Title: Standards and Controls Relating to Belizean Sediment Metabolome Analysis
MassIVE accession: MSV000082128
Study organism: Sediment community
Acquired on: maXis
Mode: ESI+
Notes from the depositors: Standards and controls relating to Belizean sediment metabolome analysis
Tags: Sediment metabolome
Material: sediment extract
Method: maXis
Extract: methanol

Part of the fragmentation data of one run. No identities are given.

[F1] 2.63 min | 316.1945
m/z	Relative
87.0443	721
111.0777	291
141.0993	199
149.0584	165
157.0962	172
175.0975	681
175.1185	225
191.0938	179
199.0968	185
261.1280	278
263.1435	999
263.2163	218
264.1495	284
268.1183	185
271.0441	212
281.1642	496
285.1595	238
298.1578	404

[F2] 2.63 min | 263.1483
m/z	Relative
87.0416	999
100.0459	67
136.0717	131
138.0910	139
152.0343	110
175.0931	308
177.0631	84
183.9810	101
195.0894	97
205.0526	84
215.0271	122
227.1379	51
245.0097	101
256.1761	156

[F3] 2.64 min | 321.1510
m/z	Relative
302.1425	19
303.1410	432
304.1483	27
305.1759	18
319.1346	305
321.1510	999

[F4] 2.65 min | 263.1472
m/z	Relative
83.0471	117
87.0439	999
131.0722	137
152.1017	70
157.0981	84
170.1256	80
175.0975	178
184.1033	74
185.0937	80
191.0189	70
201.0465	87
204.0584	70
222.0629	134
237.0434	74
239.0672	84
239.9890	141
254.1236	84
261.1403	134

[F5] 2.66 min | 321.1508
m/z	Relative
261.1317	26
303.1405	443
304.1451	66
319.0977	36
319.1357	290
319.1698	44
321.1512	999

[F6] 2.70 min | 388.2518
m/z	Relative
103.0760	99
106.0467	99
133.0844	380
139.0727	136
164.0873	106
177.1096	328
186.1171	165
211.1026	96
221.1523	93
259.1554	99
299.1400	112
336.0880	89
369.8770	96
371.2241	999
372.2303	119
386.1945	122
386.7159	89
388.2514	301

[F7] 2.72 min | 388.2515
m/z	Relative
89.0573	114
99.0418	114
133.0838	275
158.1025	148
213.0363	106
213.0865	102
222.0676	106
247.0872	106
247.1132	140
298.1397	144
307.0939	110
345.2013	157
351.1404	182
370.0664	114
371.2266	999
372.2363	148
378.1599	110
388.2471	745

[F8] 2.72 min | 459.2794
m/z	Relative
89.0580	558
99.0423	117
112.0513	104
133.0833	130
144.0702	124
152.0689	210
177.1142	267
207.0034	114
226.1295	107
227.1155	110
241.1026	107
241.1573	97
283.1414	124
338.2157	97
390.0521	100
449.2180	140
457.7079	110
459.2789	999

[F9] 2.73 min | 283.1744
m/z	Relative
89.0582	440
133.0854	543
151.0931	25
177.1107	203
195.1218	38
221.1371	24
239.1455	27
283.1750	999

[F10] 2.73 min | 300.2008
m/z	Relative
89.0582	227
133.0840	145
177.1046	48
178.0990	52
200.1405	48
265.1514	49
283.1747	999
284.1787	239
300.2021	102

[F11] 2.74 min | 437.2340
m/z	Relative
185.1321	58
237.0515	105
239.0539	58
239.1029	68
273.0637	114
358.7137	66
361.1669	101
374.1373	62
377.0629	72
378.2068	72
390.1709	72
403.6592	60
407.2220	116
408.2500	105
424.2060	60
431.2308	62
435.2540	83
437.2339	999

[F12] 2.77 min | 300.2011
m/z	Relative
89.0588	279
133.0844	209
149.1001	43
170.1112	45
177.1107	78
283.1293	51
283.1718	999
284.1780	265
290.0850	43

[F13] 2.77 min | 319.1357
m/z	Relative
86.0974	38
136.0748	34
154.0934	43
156.0905	35
179.0945	47
186.1098	32
204.1032	39
209.0774	47
214.1398	33
227.1429	31
261.1390	64
268.1797	38
275.8356	34
283.1340	38
288.7080	33
300.1603	31
303.1406	158
319.1345	999

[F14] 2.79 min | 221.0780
m/z	Relative
84.9583	62
136.0724	51
163.0782	48
165.0164	59
177.0885	70
178.9997	54
189.0140	38
189.0998	54
197.0136	46
201.9790	43
215.0336	153
217.8850	51
219.1926	43
221.0783	999

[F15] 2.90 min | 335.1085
m/z	Relative
275.1068	73
333.1132	959
333.1884	64
335.1093	999

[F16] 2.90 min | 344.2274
m/z	Relative
89.0600	404
126.0911	44
127.0908	57
131.0894	43
133.0833	357
136.0784	48
157.1264	41
177.1131	119
178.9992	63
188.0686	58
237.0778	47
283.1722	50
315.1082	43
327.2000	999
328.2053	294
329.1916	54
342.1945	44
344.2308	156

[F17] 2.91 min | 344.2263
m/z	Relative
89.0583	182
133.0825	85
134.0902	41
177.1110	67
327.2028	999
328.2065	125
344.2283	141

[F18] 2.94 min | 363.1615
m/z	Relative
133.0795	44
167.0428	26
178.9974	37
180.0680	30
185.0462	30
197.0117	59
209.1239	31
213.1341	27
215.0210	27
250.0911	28
259.0989	27
305.1552	119
319.0474	28
344.1845	40
347.1640	80
361.1068	47
361.1809	57
363.1609	999

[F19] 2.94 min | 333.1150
m/z	Relative
110.0715	80
172.0987	77
209.1087	94
215.0985	83
216.1019	88
228.0921	88
251.0811	80
254.0984	91
261.1289	100
261.1755	80
263.1136	77
275.1093	97
299.8489	103
306.1840	97
324.0736	91
331.1179	94
331.1693	134
333.1106	999

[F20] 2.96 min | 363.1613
m/z	Relative
148.0628	28
154.0841	29
194.0870	31
197.0198	33
200.0728	34
227.1708	29
238.0370	29
251.0886	29
277.7233	43
305.1616	82
313.1320	45
319.0451	48
331.1766	34
347.1220	46
347.1673	211
361.1206	34
361.2149	40
363.1629	999

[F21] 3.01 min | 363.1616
m/z	Relative
101.0675	22
129.1005	27
178.9983	23
190.1217	23
197.0133	44
303.0737	23
303.1458	32
305.1587	89
307.0491	30
309.1052	31
319.0549	23
326.1122	25
344.1006	32
347.1660	41
361.1164	26
361.1421	30
361.2418	32
363.1636	999

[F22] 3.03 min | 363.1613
m/z	Relative
86.0976	21
107.0839	20
140.9958	21
154.0915	22
160.9914	22
179.0017	63
197.1289	35
219.1553	23
243.0437	22
276.2442	22
283.1271	23
285.1094	23
301.0311	20
305.1539	111
345.1429	27
347.1706	72
361.1380	38
363.1624	999

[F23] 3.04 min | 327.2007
m/z	Relative
87.0453	28
89.0583	474
90.0607	29
105.0323	34
130.0858	29
133.0842	494
138.0532	30
177.1116	236
221.1331	46
239.1456	81
283.1739	56
303.0750	54
309.1307	30
309.1879	28
311.1710	44
321.1923	34
325.1672	36
327.2010	999

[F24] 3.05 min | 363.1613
m/z	Relative
87.0488	37
152.0320	19
179.0011	58
197.0134	37
198.1175	21
199.1330	22
202.1090	26
215.0165	28
253.1343	24
258.9991	18
263.0894	20
302.0448	20
305.1570	124
306.1593	31
319.0523	22
329.1478	19
361.1016	20
363.1611	999

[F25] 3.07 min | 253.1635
m/z	Relative
89.0620	146
103.0742	474
131.0435	58
133.0861	326
135.0789	83
147.0628	80
147.0941	115
147.1055	125
173.0764	103
176.1029	60
177.1077	65
186.0445	63
211.0850	75
215.0251	70
217.1044	118
235.0675	125
238.0721	68
253.1648	999

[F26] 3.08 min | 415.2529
m/z	Relative
89.0577	351
133.0836	390
139.0745	310
154.0835	102
177.1139	168
179.1182	89
199.0952	902
200.0927	112
201.1022	71
215.0818	55
216.1212	249
217.1263	97
221.0764	470
239.1474	58
371.2272	94
410.1819	52
412.7560	57
415.2534	999

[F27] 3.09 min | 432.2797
m/z	Relative
86.0950	98
89.0568	288
127.0700	81
133.0864	530
177.1134	127
221.0808	105
233.0203	90
237.0552	171
245.1227	100
253.1358	78
303.0724	90
369.6881	81
381.6979	95
407.0956	149
415.2541	999
416.2548	147
430.2198	83
432.2804	757

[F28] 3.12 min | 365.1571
m/z	Relative
305.1559	110
363.1628	999
365.1576	873

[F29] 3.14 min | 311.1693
m/z	Relative
87.0430	56
89.0582	140
99.0421	999
100.0467	52
105.0356	52
117.0557	54
161.0830	67
167.0859	40
205.1051	115
291.1319	42
293.1615	91
305.0606	48
311.1712	129

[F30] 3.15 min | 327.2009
m/z	Relative
89.0583	274
133.0849	387
134.0890	24
177.1114	205
221.1377	57
239.1481	38
283.1743	40
327.2011	999

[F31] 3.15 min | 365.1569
m/z	Relative
305.1559	69
363.1619	999
365.1574	632

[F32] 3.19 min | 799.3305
m/z	Relative
181.0572	76
203.9927	70
243.0569	70
247.0836	86
273.1086	76
323.1181	68
401.1143	70
407.2253	88
415.7530	74
449.2026	78
464.1488	97
482.1750	74
496.2125	74
500.1893	95
541.2072	158
559.2100	82
709.2930	78
799.3327	999

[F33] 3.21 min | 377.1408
m/z	Relative
85.0819	26
86.0915	26
114.0552	34
135.0782	22
154.0880	44
162.0666	24
179.0682	24
197.0605	22
203.0630	24
229.0800	24
235.0670	25
253.0910	26
278.1148	27
319.1403	60
325.1435	25
361.1290	29
375.1504	26
377.1401	999

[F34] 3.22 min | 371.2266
m/z	Relative
89.0582	385
133.0845	379
177.1098	298
178.1134	30
195.1248	20
199.0926	31
210.1439	24
221.0806	26
221.1378	52
236.1178	21
265.1655	45
283.1776	63
319.0539	27
327.2081	39
337.1919	21
355.1657	40
355.1942	44
371.2274	999

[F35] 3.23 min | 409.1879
m/z	Relative
133.0843	47
211.0879	101
349.1843	92
391.1943	98
407.1874	999
409.1880	532

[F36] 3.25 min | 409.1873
m/z	Relative
211.0966	67
212.1037	49
349.1821	192
391.1877	66
392.1915	47
407.1888	999
409.1882	864

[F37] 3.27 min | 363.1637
m/z	Relative
113.0938	49
121.1012	41
129.0977	50
147.0889	52
171.0483	40
178.9954	43
192.0997	44
199.0975	52
218.1488	40
240.2071	48
250.0696	40
287.0891	58
305.1527	65
319.0603	79
320.0412	41
356.2332	58
361.1685	59
363.1623	999

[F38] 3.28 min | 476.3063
m/z	Relative
86.0948	145
89.0602	645
103.0379	182
104.0503	88
133.0840	520
191.0910	109
221.1342	97
240.1499	94
277.1318	103
306.0438	94
376.1034	94
379.1522	130
459.2797	999
460.2921	139
473.2455	230
474.1937	130
474.7610	112
476.3057	841

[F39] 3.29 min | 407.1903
m/z	Relative
129.1023	18
149.0612	29
158.0926	23
187.0774	20
211.0896	47
215.0222	18
215.0995	20
289.0262	22
305.1712	23
327.6515	18
339.8549	22
349.1808	104
350.1859	30
387.1593	20
391.1937	43
404.8923	22
405.2157	39
407.1884	999

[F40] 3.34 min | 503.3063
m/z	Relative
87.0410	170
89.0575	451
133.0861	470
134.0852	141
171.0830	66
176.1172	62
177.1101	338
215.0210	71
221.1365	95
239.1461	87
345.1049	69
361.1112	96
362.1131	106
409.1423	64
415.2656	77
459.2798	149
501.2283	73
503.3065	999

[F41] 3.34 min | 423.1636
m/z	Relative
103.0561	74
131.0813	141
141.1024	67
155.0961	74
203.0663	67
225.1238	69
227.0912	108
277.1378	69
283.0798	113
303.0689	89
325.1001	82
326.1417	78
335.0910	80
342.0728	97
342.1628	69
408.0923	111
421.1669	388
423.1617	999

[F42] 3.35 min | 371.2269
m/z	Relative
87.0433	22
89.0583	285
133.0848	473
134.0882	28
177.1112	275
178.1151	32
221.1374	71
265.1637	28
283.1757	45
327.1983	45
371.2276	999

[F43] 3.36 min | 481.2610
m/z	Relative
154.0882	31
160.0569	24
171.0814	21
223.0646	22
237.0808	22
247.0824	28
273.0657	32
281.1083	22
285.0893	24
291.1268	22
366.0728	23
370.1170	21
372.1961	21
400.1337	22
461.1614	26
478.7968	34
479.2573	54
481.2597	999

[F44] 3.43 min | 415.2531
m/z	Relative
86.0584	73
89.0581	383
103.0386	155
103.0760	49
133.0843	493
134.0888	56
139.0728	82
177.1098	329
199.0952	316
200.0976	57
216.1225	140
221.0779	146
221.1346	144
243.0598	53
327.1982	51
353.1764	58
399.1805	154
415.2556	999

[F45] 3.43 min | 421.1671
m/z	Relative
221.0783	795
222.0765	55
271.1051	32
305.1558	33
363.1699	56
387.1751	43
421.1660	999

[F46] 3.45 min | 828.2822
m/z	Relative
199.0129	55
201.0296	116
211.0209	58
217.0250	65
225.0301	53
242.0260	71
251.0462	115
267.0391	54
269.0566	117
285.0490	63
312.0632	59
369.1606	60
529.1334	53
570.1548	87
629.1293	53
679.2212	54
826.2840	95
828.2802	999

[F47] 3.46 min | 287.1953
m/z	Relative
100.1099	228
142.1225	224
143.1241	72
159.1458	197
160.9918	46
169.0515	49
182.1489	51
199.0594	46
208.0972	54
210.1470	67
218.0880	61
228.1616	154
230.8187	55
240.1064	58
264.1589	55
269.1838	687
270.1744	82
287.1966	999

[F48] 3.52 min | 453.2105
m/z	Relative
393.2071	174
451.2147	999
453.2065	869

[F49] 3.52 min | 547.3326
m/z	Relative
89.0583	218
133.0839	640
135.0924	89
175.0930	106
177.1124	326
221.0717	91
221.1386	180
227.0815	89
346.1643	121
385.2303	101
397.2470	104
410.1764	94
427.6751	86
454.2036	134
493.5963	89
528.2826	101
545.3248	96
547.3334	999

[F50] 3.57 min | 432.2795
m/z	Relative
89.0587	273
103.0369	114
133.0841	279
134.0895	59
147.0648	43
177.1109	123
178.1149	45
303.0694	40
415.2532	999
416.2570	184
430.2351	298
432.2804	621

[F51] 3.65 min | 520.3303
m/z	Relative
89.0588	391
133.0830	738
177.1096	143
212.1398	118
240.1120	96
323.3133	88
393.7029	94
455.1589	91
455.7528	96
481.2658	88
491.8639	132
503.3104	812
504.3076	165
517.2204	116
517.2725	102
517.3035	118
518.2435	146
520.3328	999

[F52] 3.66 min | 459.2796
m/z	Relative
89.0579	333
131.0671	26
133.0853	422
175.0948	20
177.1100	313
178.1162	25
221.1401	69
260.0429	18
265.1634	79
298.0937	26
309.1956	39
327.2032	22
330.0964	18
353.2150	34
371.2354	19
415.2554	39
416.2532	20
459.2804	999

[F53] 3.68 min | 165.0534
m/z	Relative
100.0232	50
105.0630	35
107.0818	42
121.0674	129
123.0425	54
129.0695	58
141.0364	96
147.0404	38
147.0723	40
165.0539	999

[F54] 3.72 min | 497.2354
m/z	Relative
437.2348	65
495.2403	816
497.2358	999

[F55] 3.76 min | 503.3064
m/z	Relative
89.0599	275
103.0375	86
131.0703	34
133.0843	441
147.0618	33
153.1011	48
175.0950	61
177.1116	320
221.1388	110
222.1410	47
235.1140	32
265.1632	105
327.1970	48
353.2156	55
371.2272	32
459.2980	32
487.2334	55
503.3065	999

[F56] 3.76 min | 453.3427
m/z	Relative
182.1525	79
209.1635	123
210.1465	136
226.1881	54
336.2324	56
435.3337	186
436.3330	37
451.2495	803
453.3427	999

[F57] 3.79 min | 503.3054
m/z	Relative
87.0437	46
89.0581	644
103.0396	63
117.0913	41
133.0847	402
134.0872	51
177.1102	394
199.0986	48
221.1395	142
283.1725	53
309.1863	45
327.1976	51
367.1418	43
459.2829	82
487.2310	45
500.7854	58
501.2129	38
503.3066	999

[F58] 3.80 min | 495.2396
m/z	Relative
120.0817	22
171.0717	24
182.0815	20
199.0896	19
251.1159	17
256.1058	18
259.1218	19
299.1108	116
299.1909	19
363.6614	18
437.2380	70
438.1235	17
445.0078	18
445.1703	29
451.1030	18
492.2990	26
493.2103	25
495.2412	999

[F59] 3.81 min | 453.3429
m/z	Relative
100.1097	22
182.1541	59
199.0945	13
209.1648	55
210.1478	136
211.1514	16
226.1900	34
255.1237	14
326.2766	34
336.2278	48
435.3336	151
436.3385	32
451.2502	311
453.3446	999

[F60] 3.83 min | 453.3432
m/z	Relative
100.1100	16
182.1526	50
199.0944	12
209.1644	72
210.1482	62
211.1507	17
226.1905	14
326.2808	36
336.2272	21
435.3304	117
436.3356	36
451.2502	239
453.3441	999

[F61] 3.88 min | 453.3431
m/z	Relative
100.1105	19
182.1526	85
209.1639	61
210.1494	79
211.1496	11
226.1925	37
326.2791	47
327.2807	12
336.2289	41
337.2305	15
435.3330	147
436.3364	36
451.2498	267
453.3431	999

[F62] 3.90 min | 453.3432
m/z	Relative
100.1112	32
182.1530	87
209.1631	75
210.1477	95
226.1909	30
227.1723	12
326.2787	43
336.2253	42
435.3340	137
436.3338	36
451.2515	265
453.3437	999

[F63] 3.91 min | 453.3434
m/z	Relative
182.1532	36
209.1617	38
210.1483	51
326.2805	24
336.2258	23
435.3327	70
451.2508	419
453.3434	999

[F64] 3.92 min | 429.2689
m/z	Relative
89.0581	490
103.0745	784
117.0901	33
133.0845	785
134.0876	58
147.1003	586
148.1063	40
177.1106	414
178.1131	57
191.1301	77
221.1357	153
235.1528	57
265.1643	73
266.1701	36
279.1796	58
341.2193	36
385.2445	110
429.2690	999

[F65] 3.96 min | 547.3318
m/z	Relative
87.0449	27
89.0581	375
131.0677	37
133.0844	497
134.0887	28
175.0969	46
177.1112	301
178.1162	21
219.1213	24
221.1372	105
265.1627	80
309.1901	45
327.2003	32
353.2150	36
415.2540	34
459.2759	53
503.3027	63
547.3319	999

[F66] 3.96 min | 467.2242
m/z	Relative
103.0398	40
169.0450	32
182.1519	37
217.1308	37
294.1465	32
336.2218	60
359.1263	35
389.1152	33
397.0901	32
448.2088	39
450.1593	33
451.1555	34
452.2092	44
453.3383	261
454.3463	50
465.1711	59
465.2290	321
467.2254	999

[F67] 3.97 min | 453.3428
m/z	Relative
100.1095	19
126.0901	8
182.1528	60
183.1567	14
209.1643	87
210.1484	108
211.1510	11
226.1896	37
227.1768	11
228.1604	12
326.2809	54
336.2245	48
337.2312	11
417.3210	9
435.3327	163
436.3357	22
451.2522	198
453.3432	999

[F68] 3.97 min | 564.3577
m/z	Relative
89.0584	271
103.0375	46
133.0846	313
177.1123	82
221.1372	21
309.1907	25
547.3320	430
548.3368	105
549.3387	41
561.3101	43
564.3596	999

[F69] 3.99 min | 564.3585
m/z	Relative
87.0422	45
89.0582	269
103.0375	90
133.0845	270
134.0888	24
175.0946	26
177.1108	104
191.0860	19
221.1381	47
235.1160	23
323.1680	20
515.2996	21
547.3301	377
548.3368	115
549.3358	24
561.3122	151
562.3116	82
564.3586	999

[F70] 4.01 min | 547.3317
m/z	Relative
89.0586	443
131.0653	61
133.0844	530
175.0975	27
177.1111	311
219.1228	43
221.1329	150
265.1725	58
283.1776	29
309.1873	45
353.2160	38
371.2274	33
397.2438	33
459.2717	41
503.3054	75
539.4926	23
545.3203	28
547.3326	999

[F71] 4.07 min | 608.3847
m/z	Relative
89.0583	136
90.0642	65
103.0369	88
131.0708	47
133.0836	261
147.0636	94
177.1124	177
219.1223	57
265.1628	41
309.1867	52
571.1805	41
591.3553	382
592.3669	50
593.4001	54
605.2939	42
605.3425	155
606.3353	87
608.3860	999

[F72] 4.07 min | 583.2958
m/z	Relative
86.0909	32
102.0527	28
115.0526	29
151.0712	32
181.1273	27
217.9640	32
371.1834	29
383.1385	38
400.1273	28
452.2455	28
524.1561	38
525.2888	205
526.2923	35
563.2985	42
580.2827	37
580.3726	43
581.2757	41
583.2960	999

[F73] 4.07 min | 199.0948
m/z	Relative
84.0424	65
84.0869	155
111.0779	234
112.0837	79
119.0761	65
121.1032	79
126.0358	79
135.9422	69
139.0746	338
152.0790	62
152.1131	83
159.0815	86
163.0445	76
163.0745	79
170.1171	65
181.1547	90
182.0382	93
199.0964	999

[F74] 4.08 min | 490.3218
m/z	Relative
89.0583	54
103.0745	100
133.0842	76
147.1002	61
177.1097	35
191.1284	20
221.1373	27
473.2961	381
474.3018	89
475.3017	17
490.3218	999
